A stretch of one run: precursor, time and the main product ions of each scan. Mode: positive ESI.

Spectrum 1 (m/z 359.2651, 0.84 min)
| m/z | int |
| ----- | ----- |
| 138.0547 | 100.0 |
| 323.0669 | 40.2 |
| 144.0648 | 34.3 |
| 243.0764 | 22.5 |
| 341.0786 | 16.4 |
| 186.0741 | 16.0 |
| 168.0661 | 13.9 |
| 129.1035 | 12.5 |
| 126.0531 | 12.2 |
| 96.0445 | 11.0 |

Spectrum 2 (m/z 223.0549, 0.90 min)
| m/z | int |
| ----- | ----- |
| 185.0812 | 100.0 |
| 108.0675 | 92.4 |
| 186.0882 | 78.9 |
| 161.1064 | 52.5 |
| 134.0598 | 35.1 |
| 107.0596 | 31.2 |
| 187.0919 | 31.1 |
| 135.0300 | 29.4 |
| 207.1095 | 21.4 |
| 221.0598 | 19.5 |

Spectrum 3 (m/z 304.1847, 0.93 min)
| m/z | int |
| ----- | ----- |
| 134.0596 | 100.0 |
| 152.0696 | 71.1 |
| 186.0901 | 27.6 |
| 159.1120 | 16.9 |
| 153.0714 | 11.4 |
| 135.0612 | 9.9 |
| 145.0965 | 7.9 |
| 110.0571 | 6.9 |
| 132.1022 | 6.1 |
| 185.0802 | 5.9 |

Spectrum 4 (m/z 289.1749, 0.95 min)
| m/z | int |
| ----- | ----- |
| 289.1747 | 100.0 |
| 273.1222 | 42.9 |
| 136.0726 | 26.9 |
| 189.1210 | 23.9 |
| 100.0749 | 19.3 |
| 274.1098 | 17.7 |
| 218.1052 | 17.3 |
| 214.0853 | 16.9 |
| 101.0592 | 15.3 |
| 199.0898 | 13.9 |

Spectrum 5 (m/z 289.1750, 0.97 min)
| m/z | int |
| ----- | ----- |
| 289.1746 | 100.0 |
| 136.0759 | 27.1 |
| 101.0588 | 21.5 |
| 273.1209 | 20.5 |
| 274.1060 | 19.8 |
| 189.1251 | 18.3 |
| 143.1182 | 16.4 |
| 218.1058 | 15.4 |
| 109.0746 | 14.6 |
| 121.0643 | 13.1 |

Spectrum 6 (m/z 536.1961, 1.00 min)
| m/z | int |
| ----- | ----- |
| 298.0922 | 100.0 |
| 143.0674 | 54.7 |
| 154.0480 | 44.0 |
| 196.0601 | 40.8 |
| 166.0491 | 40.1 |
| 280.0741 | 38.4 |
| 178.0483 | 26.9 |
| 262.0740 | 22.9 |
| 401.1525 | 20.8 |
| 190.0502 | 20.6 |

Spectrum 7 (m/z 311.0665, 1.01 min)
| m/z | int |
| ----- | ----- |
| 120.0813 | 100.0 |
| 194.0873 | 42.7 |
| 200.0683 | 41.3 |
| 160.0706 | 39.1 |
| 309.1454 | 38.0 |
| 216.0379 | 36.1 |
| 181.1332 | 32.5 |
| 192.0994 | 32.2 |
| 218.0782 | 32.2 |
| 146.0682 | 32.0 |

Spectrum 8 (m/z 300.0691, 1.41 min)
| m/z | int |
| ----- | ----- |
| 148.0370 | 100.0 |
| 166.0478 | 51.5 |
| 120.0424 | 29.5 |
| 149.0389 | 22.2 |
| 178.0469 | 18.5 |
| 136.0383 | 18.3 |
| 135.0323 | 16.8 |
| 190.0453 | 14.9 |
| 164.0293 | 12.6 |
| 154.0495 | 11.1 |

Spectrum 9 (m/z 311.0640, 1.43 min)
| m/z | int |
| ----- | ----- |
| 178.0489 | 100.0 |
| 226.0376 | 65.5 |
| 136.0383 | 64.8 |
| 190.0161 | 55.0 |
| 208.0269 | 43.1 |
| 196.0589 | 42.6 |
| 148.9901 | 25.0 |
| 108.0434 | 21.1 |
| 191.0141 | 16.5 |
| 192.0975 | 15.6 |

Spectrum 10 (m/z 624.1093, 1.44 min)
| m/z | int |
| ----- | ----- |
| 622.0245 | 100.0 |
| 540.0020 | 17.4 |
| 385.0669 | 16.8 |
| 447.0664 | 8.6 |
| 429.0569 | 6.5 |
| 477.9861 | 5.7 |
| 331.9543 | 5.5 |
| 196.0583 | 5.0 |
| 208.0253 | 4.9 |
| 558.0139 | 4.7 |

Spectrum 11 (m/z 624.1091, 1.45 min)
| m/z | int |
| ----- | ----- |
| 622.0255 | 100.0 |
| 540.0009 | 15.6 |
| 385.0695 | 14.6 |
| 403.0762 | 9.9 |
| 447.0651 | 9.3 |
| 331.9491 | 6.8 |
| 270.0267 | 6.5 |
| 445.0374 | 5.5 |
| 190.0098 | 5.2 |
| 477.9842 | 5.0 |

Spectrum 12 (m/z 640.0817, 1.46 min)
| m/z | int |
| ----- | ----- |
| 445.0297 | 100.0 |
| 383.0302 | 73.4 |
| 427.0192 | 62.9 |
| 444.0215 | 28.4 |
| 446.0313 | 23.0 |
| 384.0311 | 19.2 |
| 401.0396 | 18.9 |
| 428.0235 | 15.2 |
| 267.9872 | 12.7 |
| 443.0312 | 11.0 |

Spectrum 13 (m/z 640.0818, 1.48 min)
| m/z | int |
| ----- | ----- |
| 445.0297 | 100.0 |
| 383.0289 | 94.0 |
| 427.0212 | 59.9 |
| 401.0399 | 22.7 |
| 384.0320 | 20.0 |
| 446.0312 | 20.0 |
| 444.0249 | 19.8 |
| 428.0211 | 17.4 |
| 447.0321 | 12.1 |
| 267.9869 | 11.4 |

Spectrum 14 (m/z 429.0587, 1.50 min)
| m/z | int |
| ----- | ----- |
| 196.0593 | 100.0 |
| 138.0549 | 56.1 |
| 216.0288 | 45.5 |
| 129.1014 | 44.3 |
| 178.0463 | 39.4 |
| 208.0243 | 36.9 |
| 226.0343 | 35.5 |
| 215.1420 | 32.6 |
| 234.0188 | 32.3 |
| 205.0882 | 26.9 |

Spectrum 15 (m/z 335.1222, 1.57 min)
| m/z | int |
| ----- | ----- |
| 267.9902 | 100.0 |
| 224.0001 | 98.1 |
| 205.9874 | 80.9 |
| 317.1189 | 79.9 |
| 299.1027 | 55.0 |
| 249.9818 | 54.3 |
| 178.0468 | 41.1 |
| 246.1236 | 39.9 |
| 225.0029 | 36.5 |
| 136.0369 | 34.4 |

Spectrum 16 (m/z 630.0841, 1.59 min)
| m/z | int |
| ----- | ----- |
| 415.0699 | 100.0 |
| 196.0595 | 87.5 |
| 240.0231 | 52.4 |
| 178.0493 | 43.1 |
| 241.0264 | 29.8 |
| 136.0386 | 23.9 |
| 453.0323 | 22.7 |
| 389.0959 | 19.6 |
| 500.9866 | 19.4 |
| 482.9733 | 19.0 |

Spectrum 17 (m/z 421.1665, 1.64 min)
| m/z | int |
| ----- | ----- |
| 226.1076 | 100.0 |
| 421.1707 | 94.0 |
| 196.0593 | 60.4 |
| 224.0880 | 53.8 |
| 227.1013 | 48.0 |
| 178.0512 | 46.5 |
| 226.0669 | 34.3 |
| 227.0884 | 32.3 |
| 136.0389 | 30.5 |
| 144.0822 | 28.3 |

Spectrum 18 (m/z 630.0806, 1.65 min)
| m/z | int |
| ----- | ----- |
| 196.0573 | 100.0 |
| 415.0718 | 63.9 |
| 240.0254 | 51.5 |
| 178.0488 | 38.5 |
| 482.9786 | 23.6 |
| 500.9923 | 22.0 |
| 427.0199 | 17.9 |
| 270.0515 | 16.5 |
| 156.0775 | 16.4 |
| 315.0629 | 15.9 |

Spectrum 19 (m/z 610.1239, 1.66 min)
| m/z | int |
| ----- | ----- |
| 415.0731 | 100.0 |
| 371.0764 | 38.8 |
| 389.0890 | 35.2 |
| 178.0439 | 27.1 |
| 385.0689 | 26.0 |
| 416.0689 | 25.9 |
| 134.0607 | 24.9 |
| 127.0359 | 22.0 |
| 345.1004 | 19.5 |
| 431.0892 | 19.4 |

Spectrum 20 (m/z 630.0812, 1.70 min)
| m/z | int |
| ----- | ----- |
| 196.0596 | 100.0 |
| 415.0728 | 75.4 |
| 240.0245 | 53.4 |
| 178.0469 | 42.9 |
| 453.0594 | 25.3 |
| 482.9762 | 24.4 |
| 483.9865 | 24.4 |
| 267.9955 | 23.6 |
| 416.0700 | 23.4 |
| 500.9859 | 23.4 |

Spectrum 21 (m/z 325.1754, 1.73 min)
| m/z | int |
| ----- | ----- |
| 207.1095 | 100.0 |
| 148.0405 | 68.3 |
| 325.1765 | 61.4 |
| 293.0564 | 56.7 |
| 225.1298 | 42.8 |
| 166.0495 | 40.6 |
| 136.0388 | 40.3 |
| 265.0580 | 39.2 |
| 249.0706 | 35.5 |
| 208.0328 | 34.7 |

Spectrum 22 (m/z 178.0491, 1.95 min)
| m/z | int |
| ----- | ----- |
| 108.0427 | 100.0 |
| 178.0468 | 78.9 |
| 150.0515 | 41.1 |
| 136.0362 | 38.9 |
| 70.9588 | 12.8 |
| 130.9789 | 12.8 |
| 95.9827 | 10.4 |
| 166.0171 | 10.4 |
| 160.0420 | 9.7 |
| 121.0271 | 9.6 |

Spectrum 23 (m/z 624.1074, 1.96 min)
| m/z | int |
| ----- | ----- |
| 622.0236 | 100.0 |
| 539.9984 | 19.1 |
| 385.0661 | 15.7 |
| 429.0526 | 7.7 |
| 270.0244 | 7.3 |
| 403.0752 | 7.1 |
| 447.0677 | 6.4 |
| 477.9846 | 6.2 |
| 558.0109 | 5.5 |
| 196.0583 | 4.4 |

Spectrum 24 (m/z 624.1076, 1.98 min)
| m/z | int |
| ----- | ----- |
| 622.0225 | 100.0 |
| 539.9990 | 14.2 |
| 385.0647 | 13.4 |
| 208.0258 | 10.9 |
| 447.0678 | 10.9 |
| 477.9869 | 8.0 |
| 252.0154 | 5.7 |
| 403.0769 | 5.1 |
| 270.0245 | 5.0 |
| 393.9691 | 4.9 |

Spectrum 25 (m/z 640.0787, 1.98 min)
| m/z | int |
| ----- | ----- |
| 383.0290 | 100.0 |
| 445.0289 | 76.0 |
| 427.0184 | 62.3 |
| 446.0296 | 28.3 |
| 384.0334 | 24.0 |
| 267.9875 | 16.6 |
| 443.0345 | 15.6 |
| 401.0384 | 15.5 |
| 178.0462 | 15.5 |
| 444.0228 | 13.5 |

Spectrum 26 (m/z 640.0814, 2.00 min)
| m/z | int |
| ----- | ----- |
| 445.0295 | 100.0 |
| 383.0297 | 89.9 |
| 427.0185 | 61.3 |
| 446.0334 | 27.7 |
| 444.0231 | 25.2 |
| 384.0306 | 19.5 |
| 401.0394 | 17.1 |
| 267.9871 | 13.9 |
| 428.0212 | 13.2 |
| 134.0583 | 12.9 |

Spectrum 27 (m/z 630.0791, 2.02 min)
| m/z | int |
| ----- | ----- |
| 415.0673 | 100.0 |
| 196.0598 | 61.4 |
| 178.0479 | 47.8 |
| 240.0199 | 31.5 |
| 482.9765 | 26.1 |
| 453.0379 | 23.8 |
| 500.9806 | 22.2 |
| 416.0745 | 19.0 |
| 417.0601 | 16.6 |
| 433.1617 | 15.0 |

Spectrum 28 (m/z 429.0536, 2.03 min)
| m/z | int |
| ----- | ----- |
| 158.0932 | 100.0 |
| 231.1092 | 81.9 |
| 138.0523 | 50.9 |
| 188.0680 | 49.3 |
| 159.0972 | 46.2 |
| 196.0555 | 33.3 |
| 144.0643 | 31.7 |
| 214.0834 | 31.6 |
| 189.0689 | 29.1 |
| 232.1143 | 23.8 |

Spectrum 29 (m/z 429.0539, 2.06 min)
| m/z | int |
| ----- | ----- |
| 158.0933 | 100.0 |
| 231.1075 | 78.8 |
| 138.0528 | 37.0 |
| 214.0838 | 36.2 |
| 232.1124 | 31.2 |
| 159.0962 | 28.5 |
| 188.0649 | 26.7 |
| 144.0631 | 21.3 |
| 168.0771 | 20.6 |
| 126.0538 | 18.7 |

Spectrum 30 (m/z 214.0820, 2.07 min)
| m/z | int |
| ----- | ----- |
| 136.0370 | 100.0 |
| 178.0462 | 77.3 |
| 108.0428 | 63.0 |
| 208.0235 | 30.8 |
| 190.0134 | 21.2 |
| 144.0765 | 20.7 |
| 130.9775 | 18.7 |
| 148.9881 | 18.5 |
| 168.0773 | 16.2 |
| 184.0240 | 12.5 |

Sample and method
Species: Homo sapiens
Mass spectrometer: maXis
Study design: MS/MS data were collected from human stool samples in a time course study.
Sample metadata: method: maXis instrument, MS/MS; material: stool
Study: Human Stool Study from Human Stool
Tags: Human, Time Course, Stool
Repository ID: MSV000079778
